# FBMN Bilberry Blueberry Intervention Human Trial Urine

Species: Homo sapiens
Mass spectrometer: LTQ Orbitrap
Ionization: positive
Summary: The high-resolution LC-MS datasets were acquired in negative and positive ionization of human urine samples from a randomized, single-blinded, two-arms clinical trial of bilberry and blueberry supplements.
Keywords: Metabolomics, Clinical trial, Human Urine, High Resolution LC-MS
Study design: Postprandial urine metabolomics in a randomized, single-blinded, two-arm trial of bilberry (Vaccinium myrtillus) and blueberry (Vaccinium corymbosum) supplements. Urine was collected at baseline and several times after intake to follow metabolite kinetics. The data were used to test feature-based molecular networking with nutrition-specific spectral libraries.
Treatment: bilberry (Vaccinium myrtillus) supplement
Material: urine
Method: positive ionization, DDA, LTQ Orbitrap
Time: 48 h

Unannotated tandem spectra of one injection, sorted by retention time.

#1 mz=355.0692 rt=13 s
mass/charge;RA
128.9449;0.145
143.0268;0.154
192.7964;0.161
266.9991;0.415
268.9763;0.167
285.0094;1.000
341.3564;0.337
341.3712;0.342
341.4143;0.175
343.1790;0.149

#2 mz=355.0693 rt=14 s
mass/charge;RA
128.9138;0.102
128.9637;0.135
128.9985;0.099
143.0300;0.122
192.8307;0.117
266.9989;0.354
268.9775;0.097
285.0093;1.000
341.3807;0.373
343.1726;0.118

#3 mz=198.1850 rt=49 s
mass/charge;RA
54.0243;0.058
54.0288;0.060
54.0333;0.041
54.0393;0.041
84.9592;0.592
114.9548;0.045
154.9498;0.104
170.9446;1.000
188.9550;0.264

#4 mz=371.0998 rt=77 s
mass/charge;RA
129.0112;0.098
129.0552;0.109
136.0615;0.175
143.0390;0.126
191.7745;0.132
192.7829;0.119
192.8207;0.094
341.3348;0.334
343.1689;0.089
355.0689;1.000

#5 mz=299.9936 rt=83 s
mass/charge;RA
129.0511;0.144
129.1073;0.133
143.0335;0.177
180.0735;0.209
191.7689;0.176
192.7803;0.183
192.8219;0.158
192.9242;0.126
202.1067;1.000
262.7498;0.145

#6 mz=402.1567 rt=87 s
mass/charge;RA
129.0028;0.168
143.0368;0.198
168.1515;0.126
191.7714;0.170
192.8124;0.149
192.8888;0.151
226.1430;1.000
262.7373;0.181
341.3621;0.527
343.1674;0.150

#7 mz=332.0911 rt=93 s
mass/charge;RA
128.9836;0.078
129.0367;0.095
129.0876;0.096
143.0292;0.130
190.9895;0.420
192.7861;0.088
195.0621;0.080
262.7452;0.078
307.6712;0.072
314.0801;1.000

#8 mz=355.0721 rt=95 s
mass/charge;RA
128.9624;0.115
129.0319;0.105
192.7902;0.140
223.0323;0.519
262.7446;0.122
266.9983;0.252
268.9778;0.158
285.0091;1.000
341.3110;0.400
343.1760;0.115

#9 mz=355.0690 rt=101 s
mass/charge;RA
128.9990;0.102
143.0278;0.150
192.8070;0.116
192.8837;0.126
262.7439;0.120
266.9988;0.433
268.9784;0.125
285.0090;1.000
341.3371;0.432
343.1823;0.111

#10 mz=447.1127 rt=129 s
mass/charge;RA
129.0147;0.127
129.0938;0.144
143.0366;0.168
191.7713;0.162
192.8350;0.160
192.9362;0.135
253.0695;0.154
271.0805;1.000
341.3760;0.433
431.0857;0.199

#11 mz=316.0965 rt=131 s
mass/charge;RA
100.0206;0.042
128.9560;0.042
128.9645;0.044
129.0318;0.046
129.1231;0.042
143.0304;0.058
192.8390;0.065
203.0478;1.000
213.0687;0.183
262.7351;0.058

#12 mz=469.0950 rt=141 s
mass/charge;RA
129.0088;0.080
129.0501;0.081
143.0361;0.115
191.7704;0.082
192.8677;0.087
262.7295;0.089
293.0626;1.000
341.3261;0.323
343.1574;0.091
467.0732;0.183

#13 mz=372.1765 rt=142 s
mass/charge;RA
129.0056;0.103
143.0329;0.155
191.7683;0.135
192.8204;0.126
196.0948;0.101
196.1439;1.000
262.7291;0.110
341.3100;0.106
341.3548;0.358
343.1557;0.107

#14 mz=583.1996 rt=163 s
mass/charge;RA
192.8098;0.134
192.8642;0.122
262.7371;0.142
303.0947;1.000
341.2798;0.136
341.3336;0.482
343.1691;0.176
467.0872;0.305
474.9427;0.149
572.1036;0.334

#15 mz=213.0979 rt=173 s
mass/charge;RA
53.9911;0.128
54.0022;0.189
54.0070;0.133
54.0115;0.097
54.0169;0.105
54.0272;0.099
54.0299;0.127
54.0434;0.100
54.0675;0.083
185.1027;1.000

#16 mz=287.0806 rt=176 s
mass/charge;RA
70.9209;0.050
128.9628;0.054
129.0039;0.045
129.0365;0.052
173.0789;0.046
173.0836;0.046
177.0669;1.000
192.8081;0.042
192.8817;0.058
262.7413;0.053

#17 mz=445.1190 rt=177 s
mass/charge;RA
129.0325;0.147
129.0783;0.111
143.0363;0.130
191.7710;0.130
192.8993;0.086
192.9788;0.081
262.7361;0.083
341.3389;0.344
343.1675;0.102
429.0873;1.000

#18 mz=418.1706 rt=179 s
mass/charge;RA
143.0347;0.075
191.7699;0.052
192.8084;0.058
192.8588;0.055
225.0981;0.067
253.0943;0.053
262.7232;0.068
341.3127;0.174
343.1483;0.055
400.1605;1.000

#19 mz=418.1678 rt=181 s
mass/charge;RA
128.9874;0.107
129.0107;0.103
129.0531;0.102
143.0316;0.150
192.7836;0.110
262.7289;0.145
307.6765;0.104
341.3372;0.358
343.1532;0.101
400.1606;1.000

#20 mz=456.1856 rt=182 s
mass/charge;RA
129.0823;0.075
143.0310;0.107
192.8499;0.081
221.0805;1.000
262.7289;0.078
280.1544;0.084
318.7071;0.079
341.3326;0.241
343.1558;0.101
397.1118;0.469

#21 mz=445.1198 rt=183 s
mass/charge;RA
128.9694;0.096
129.0145;0.116
129.0255;0.107
129.0457;0.100
143.0304;0.135
262.7239;0.107
341.0175;0.150
341.2942;0.391
343.1477;0.127
429.0877;1.000

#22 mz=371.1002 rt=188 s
mass/charge;RA
128.9728;0.063
129.0169;0.068
143.0252;0.079
192.7933;0.057
192.8102;0.076
262.7357;0.075
336.1073;0.067
341.3764;0.260
343.1647;0.095
355.0687;1.000

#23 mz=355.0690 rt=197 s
mass/charge;RA
128.9472;0.099
128.9569;0.114
129.0217;0.114
143.0322;0.106
262.7440;0.134
266.9985;0.449
268.9777;0.192
285.0091;1.000
341.3847;0.320
343.1731;0.171

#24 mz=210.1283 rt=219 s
mass/charge;RA
191.0889;0.269
192.0951;1.000
193.1013;0.495

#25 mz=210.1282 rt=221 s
mass/charge;RA
191.0889;0.252
192.0951;1.000
193.1014;0.490

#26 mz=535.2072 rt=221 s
mass/charge;RA
191.0891;0.072
192.0952;0.267
193.1015;0.120
210.1281;1.000

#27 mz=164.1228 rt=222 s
mass/charge;RA
54.0047;0.104
54.0168;0.122
54.0193;0.111
122.0266;0.954
134.0896;0.103
136.1056;0.763
137.1119;1.000
145.0834;0.122
146.0266;0.422
146.0901;0.126

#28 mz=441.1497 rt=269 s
mass/charge;RA
128.9664;0.160
129.0081;0.242
143.0359;0.203
191.7709;0.166
192.7666;0.175
192.8073;0.158
262.7426;0.198
341.3811;0.550
343.1758;0.182
423.1386;1.000

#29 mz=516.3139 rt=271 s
mass/charge;RA
143.0316;0.130
192.7957;0.118
255.1081;0.160
272.1348;0.111
341.3867;0.397
343.1723;0.115
368.1948;0.101
401.2863;1.000
403.2294;0.183
467.0905;0.224

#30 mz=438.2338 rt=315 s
mass/charge;RA
128.9335;0.069
128.9776;0.047
129.0328;0.040
129.0777;0.046
143.0251;0.062
262.7334;0.073
263.1501;0.103
341.3944;0.186
343.1613;0.069
394.2441;1.000

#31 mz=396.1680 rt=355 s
mass/charge;RA
128.9158;0.112
128.9583;0.110
129.0028;0.086
143.0390;0.127
191.7742;0.111
192.8131;0.094
203.1095;0.902
220.1361;1.000
343.1563;0.096
379.1429;0.143

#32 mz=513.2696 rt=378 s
mass/charge;RA
143.0320;0.061
207.1121;0.127
235.1068;0.422
279.1694;0.688
303.1692;0.480
343.1728;0.069
348.1908;1.000
388.2218;0.296
467.0961;0.127
474.9441;0.056

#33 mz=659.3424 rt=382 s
mass/charge;RA
191.7775;0.071
192.7907;0.066
262.7408;0.068
341.3766;0.230
343.1686;0.078
353.2196;0.050
431.2317;1.000
467.0924;0.156
528.2465;0.402
572.1550;0.161

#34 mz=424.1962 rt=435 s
mass/charge;RA
129.0106;0.068
143.0306;0.074
153.1262;0.073
192.8211;0.061
213.1482;0.104
231.1408;1.000
248.1673;0.965
341.3298;0.080
341.3761;0.209
341.4192;0.059

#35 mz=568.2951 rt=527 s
mass/charge;RA
192.7905;0.078
192.8021;0.089
192.8443;0.089
262.7445;0.096
341.3904;0.367
343.1739;0.108
347.1691;1.000
467.0978;0.261
474.9480;0.103
551.2719;0.197

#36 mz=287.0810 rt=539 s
mass/charge;RA
128.9119;0.074
128.9420;0.066
128.9529;0.058
128.9861;0.053
143.0445;0.085
177.0668;1.000
191.7831;0.077
192.8078;0.065
192.8862;0.047
262.7417;0.064

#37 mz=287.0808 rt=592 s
mass/charge;RA
70.9210;0.067
128.9351;0.075
128.9496;0.098
128.9684;0.077
128.9960;0.064
129.0089;0.070
143.0291;0.086
177.0670;1.000
192.8814;0.072
262.7405;0.075

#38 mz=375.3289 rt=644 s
mass/charge;RA
128.9724;0.108
143.0221;0.102
173.0564;0.153
192.8183;0.141
192.8327;0.127
211.2052;0.219
262.7431;0.120
313.2366;1.000
343.1776;0.122
353.1738;0.210

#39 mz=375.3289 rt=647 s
mass/charge;RA
128.9282;0.103
128.9703;0.165
129.0228;0.129
129.0347;0.071
143.0266;0.156
192.8398;0.120
211.2050;0.262
262.7390;0.118
313.2370;1.000
343.1681;0.098

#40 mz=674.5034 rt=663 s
mass/charge;RA
192.8251;0.116
192.8976;0.095
262.7478;0.093
343.1830;0.121
467.1063;0.237
474.9478;0.096
572.0950;0.214
624.5234;0.090
657.4777;1.000
672.6327;0.221

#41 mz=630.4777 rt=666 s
mass/charge;RA
192.7666;0.086
192.8010;0.085
192.8169;0.127
192.8968;0.087
343.1766;0.120
353.1953;0.088
467.0940;0.205
474.9549;0.087
572.1122;0.250
613.4510;1.000

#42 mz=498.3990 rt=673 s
mass/charge;RA
128.9629;0.127
143.0251;0.142
173.0602;0.125
192.8061;0.120
192.8330;0.151
343.1762;0.134
353.1829;0.226
467.0996;0.279
480.7207;0.349
481.3727;1.000

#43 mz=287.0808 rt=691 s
mass/charge;RA
70.9212;0.121
128.9438;0.145
128.9531;0.127
128.9864;0.137
129.0304;0.163
143.0493;0.178
177.0669;1.000
191.7890;0.153
192.8780;0.114
262.7592;0.154

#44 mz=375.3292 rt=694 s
mass/charge;RA
128.9619;0.129
129.0434;0.116
143.0307;0.113
192.7995;0.118
211.2053;0.216
262.7590;0.112
313.2368;1.000
343.1956;0.135
353.1880;0.115
353.2584;0.117

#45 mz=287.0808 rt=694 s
mass/charge;RA
70.9212;0.144
128.9164;0.182
128.9256;0.128
128.9585;0.144
129.0324;0.122
143.0339;0.153
177.0670;1.000
191.7690;0.136
192.7669;0.171
262.7432;0.147

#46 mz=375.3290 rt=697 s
mass/charge;RA
128.9342;0.124
128.9610;0.118
129.0305;0.147
129.0429;0.105
143.0277;0.194
192.8676;0.117
211.2056;0.198
262.7539;0.156
313.2362;1.000
343.1861;0.140
